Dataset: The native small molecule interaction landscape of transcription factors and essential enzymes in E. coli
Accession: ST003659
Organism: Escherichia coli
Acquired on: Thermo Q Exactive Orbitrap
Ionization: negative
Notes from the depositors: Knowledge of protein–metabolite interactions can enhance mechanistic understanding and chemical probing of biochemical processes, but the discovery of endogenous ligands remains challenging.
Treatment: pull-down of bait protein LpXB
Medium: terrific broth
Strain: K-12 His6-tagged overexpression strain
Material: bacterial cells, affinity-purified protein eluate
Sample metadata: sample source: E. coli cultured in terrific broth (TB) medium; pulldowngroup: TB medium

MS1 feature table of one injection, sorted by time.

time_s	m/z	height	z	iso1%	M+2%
223	319.139	2.1e4	-	-	-
223	226.071	2.0e4	-	-	-
223	247.082	1.9e4	-	-	-
223	283.191	1.8e4	-	-	-
223	270.135	1.8e4	-	-	-
223	116.042	1.5e4	-	-	-
223	150.063	1.5e4	-	-	-
224	328.049	2.2e4	-	-	-
224	132.866	1.6e4	-	-	-
224	205.034	1.3e4	-	-	-
225	167.034	5.5e4	-	-	-
225	293.124	3.3e4	-	-	-
225	283.155	1.6e4	-	-	-
225	215.009	1.5e4	-	-	-
225	264.908	1.5e4	-	-	-
225	281.160	1.3e4	-	-	-
227	239.067	3.1e4	-	-	-
227	305.124	2.1e4	-	-	-
227	307.139	2.0e4	-	-	-
227	270.888	1.9e4	-	-	-
227	197.902	1.5e4	-	-	-
228	226.994	4.0e4	-	-	-
228	275.150	2.0e4	-	-	-
228	301.005	1.5e4	-	-	-
229	162.981	2.0e4	-	-	-
229	299.113	1.7e4	-	-	-
229	227.986	1.4e4	-	-	-
230	194.045	2.0e4	-	-	-
230	109.039	1.8e4	-	-	-
230	293.175	1.4e4	-	-	-
232	334.150	5.9e4	-	-	-
232	171.011	2.1e4	-	-	-
232	269.078	1.9e4	-	-	-
232	195.138	1.7e4	-	-	-
232	259.082	1.6e4	-	-	-
232	210.040	1.4e4	-	-	-
233	335.171	1.3e5	1	14	-
233	341.288	1.8e4	-	-	-
234	117.044	1.4e4	-	-	-
234	141.029	1.3e4	-	-	-
236	331.139	2.0e4	-	-	-
236	151.042	1.8e4	-	-	-
236	195.029	1.7e4	-	-	-
236	215.009	1.4e4	-	-	-
237	209.118	1.7e4	-	-	-
238	202.108	3.7e4	-	-	-
238	170.031	1.7e4	-	-	-
238	181.013	1.6e4	-	-	-
238	255.160	1.3e4	-	-	-
238	147.046	1.3e4	-	-	-
239	207.102	1.4e4	-	-	-
241	351.166	3.2e4	-	-	-
241	325.165	3.0e4	-	-	-
244	166.123	3.1e4	-	-	-
244	264.908	1.3e4	-	-	-
244	231.123	1.1e4	-	-	-
246	210.113	3.6e4	-	-	-
246	107.049	1.2e4	-	-	-
247	253.083	1.1e5	-	-	-
247	349.186	2.1e4	-	-	-
247	247.082	1.7e4	-	-	-
248	309.170	4.1e4	-	-	-
248	214.144	2.9e4	-	-	-
248	189.127	1.5e4	-	-	-
251	405.213	2.2e4	-	-	-
251	139.050	1.8e4	-	-	-
251	245.139	1.3e4	-	-	-
251	138.909	1.2e4	-	-	-
252	341.288	1.6e4	-	-	-
253	133.065	1.9e4	-	-	-
253	317.124	1.7e4	-	-	-
253	271.228	1.6e4	-	-	-
255	393.213	5.1e4	-	-	-
255	227.004	2.1e4	-	-	-
255	281.160	1.6e4	-	-	-
255	242.103	1.5e4	-	-	-
256	311.186	4.6e4	-	-	-
257	170.035	2.6e4	-	-	-
257	186.084	1.5e4	-	-	-
257	1381.968	1.5e4	-	-	-
257	219.050	1.4e4	-	-	-
257	179.107	1.1e4	-	-	-
259	121.031	5.1e4	-	-	-
259	187.116	1.8e4	-	-	-
259	117.045	1.4e4	-	-	-
260	194.045	8.1e4	-	-	-
261	134.046	1.4e4	-	-	-
261	250.144	1.4e4	-	-	-
261	245.066	1.2e4	-	-	-
262	150.956	1.7e4	-	-	-
262	215.009	1.5e4	-	-	-
264	245.139	1.5e4	-	-	-
264	223.097	1.5e4	-	-	-
264	195.050	1.3e4	-	-	-
265	116.938	2.0e4	-	-	-
265	212.092	1.7e4	-	-	-
265	193.050	1.6e4	-	-	-
265	169.069	1.6e4	-	-	-
265	137.096	1.6e4	-	-	-
265	407.228	1.6e4	-	-	-
266	134.972	1.7e4	-	-	-
266	259.082	1.7e4	-	-	-
266	313.931	1.6e4	-	-	-
266	234.932	1.6e4	-	-	-
266	130.991	1.5e4	-	-	-
267	191.070	1.4e4	-	-	-
269	198.113	1.1e5	-	-	-
269	154.123	3.1e4	-	-	-
269	118.941	1.4e4	-	-	-
269	409.208	1.4e4	-	-	-
270	235.072	4.5e4	-	-	-
270	226.006	2.5e4	-	-	-
270	174.949	1.9e4	-	-	-
270	226.108	1.4e4	-	-	-
270	167.107	1.3e4	-	-	-
271	194.988	2.0e4	-	-	-
273	146.986	7.2e4	-	-	-
273	210.983	2.8e4	-	-	-
273	302.985	2.1e4	-	-	-
273	109.028	1.5e4	-	-	-
273	144.054	1.4e4	-	-	-
274	225.185	1.5e4	-	-	-
275	307.139	1.5e4	-	-	-
276	324.860	1.6e4	-	-	-
276	189.127	1.4e4	-	-	-
278	451.254	2.8e4	-	-	-
279	226.071	4.9e4	-	-	-
280	228.160	1.2e5	-	-	-
280	207.138	7.2e4	-	-	-
280	149.063	3.4e4	-	-	-
280	257.175	2.0e4	-	-	-
280	327.145	1.7e4	-	-	-
280	130.991	1.6e4	-	-	-
280	159.083	1.6e4	-	-	-
280	154.964	1.3e4	-	-	-
282	317.124	1.4e4	-	-	-
283	165.058	1.3e5	-	-	-
284	456.803	2.3e4	-	-	-
284	1381.969	1.9e4	-	-	-
284	207.102	1.7e4	-	-	-
285	226.108	1.7e4	-	-	-
285	144.990	1.7e4	-	-	-
285	201.039	1.4e4	-	-	-
287	127.014	2.0e4	-	-	-
287	131.053	1.9e4	-	-	-
287	187.115	1.5e4	-	-	-
287	109.028	1.4e4	-	-	-
288	193.099	1.4e5	-	-	-
288	138.909	1.8e4	-	-	-
288	150.063	1.7e4	-	-	-
288	271.228	1.5e4	-	-	-
289	182.008	4.1e4	-	-	-
289	350.839	2.0e4	-	-	-
289	167.107	1.5e4	-	-	-
289	287.150	1.4e4	-	-	-
291	285.207	3.1e4	-	-	-
291	186.981	1.8e4	-	-	-
291	359.171	1.8e4	-	-	-
291	271.155	1.8e4	-	-	-
291	311.150	1.6e4	-	-	-
291	224.915	1.6e4	-	-	-
292	134.972	1.8e4	-	-	-
292	161.035	1.7e4	-	-	-
292	118.941	1.5e4	-	-	-
292	225.185	1.4e4	-	-	-
292	169.069	1.3e4	-	-	-
293	194.939	3.8e4	-	-	-
293	197.902	1.7e4	-	-	-
294	157.013	1.8e4	-	-	-
294	317.124	1.6e4	-	-	-
294	324.859	1.4e4	-	-	-
296	223.097	1.6e4	-	-	-
296	371.171	1.5e4	-	-	-
296	134.046	1.5e4	-	-	-
298	390.831	2.7e4	-	-	-
298	153.966	2.3e4	-	-	-
298	223.798	1.9e4	-	-	-
298	212.092	1.5e4	-	-	-
299	201.149	2.0e4	-	-	-
299	130.991	1.5e4	-	-	-
303	242.220	2.6e4	-	-	-
303	137.096	1.6e4	-	-	-
303	239.059	1.6e4	-	-	-
305	232.924	9.0e4	-	-	-
305	173.956	8.9e4	-	-	-
305	191.019	7.7e4	-	-	-
305	196.909	6.3e4	-	-	-
305	147.029	5.8e4	-	-	-
305	176.935	4.3e4	-	-	-
305	208.934	3.6e4	-	-	-
305	118.997	3.5e4	-	-	-
305	313.931	3.3e4	-	-	-
305	134.864	2.9e4	-	-	-
305	195.050	2.6e4	-	-	-
305	297.170	2.4e4	-	-	-
305	219.050	1.9e4	-	-	-
305	169.069	1.9e4	-	-	-
305	359.171	1.8e4	-	-	-
305	305.124	1.8e4	-	-	-
305	325.165	1.7e4	-	-	-
